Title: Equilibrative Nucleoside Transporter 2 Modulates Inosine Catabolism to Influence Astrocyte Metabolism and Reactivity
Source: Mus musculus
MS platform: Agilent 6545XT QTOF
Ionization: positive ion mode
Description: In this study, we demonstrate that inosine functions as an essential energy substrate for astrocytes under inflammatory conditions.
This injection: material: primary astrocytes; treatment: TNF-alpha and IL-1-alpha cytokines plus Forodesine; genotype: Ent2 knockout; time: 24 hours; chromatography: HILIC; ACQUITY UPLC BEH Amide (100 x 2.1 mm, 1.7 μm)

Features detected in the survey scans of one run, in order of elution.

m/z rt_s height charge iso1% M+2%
104.071 164 1.1e3 - - -
795.056 164 7.5e2 - - -
171.095 164 6.2e2 - - -
242.132 164 5.6e2 - - -
121.101 164 5.1e2 - - -
337.141 164 2.4e2 - - -
254.197 165 1.4e3 - - -
545.027 165 5.7e2 - - -
670.041 165 5.6e2 - - -
376.050 165 4.3e2 - - -
525.043 165 4.0e2 - - -
79.054 165 4.0e2 - - -
112.076 165 3.9e2 - - -
166.059 165 3.8e2 - - -
95.049 165 3.7e2 - - -
147.076 165 3.5e2 - - -
817.037 165 3.1e2 - - -
111.044 165 3.1e2 - - -
81.913 165 2.9e2 - - -
181.123 165 2.5e2 - - -
110.096 165 1.2e3 - - -
182.081 165 1.1e3 - - -
420.014 165 1.0e3 - - -
501.065 165 9.7e2 - - -
123.044 165 7.7e2 - - -
110.071 165 7.7e2 - - -
222.112 165 6.6e2 - - -
297.290 165 6.0e2 - - -
344.210 165 5.4e2 - - -
111.055 165 4.5e2 - - -
147.043 165 4.0e2 - - -
128.070 165 3.7e2 - - -
398.031 166 1.4e3 - - -
211.069 166 1.4e3 - - -
103.086 166 1.2e3 - - -
147.113 166 1.1e3 - - -
185.128 166 1.1e3 - - -
116.071 166 9.0e2 - - -
626.079 166 4.8e2 - - -
108.080 166 4.4e2 - - -
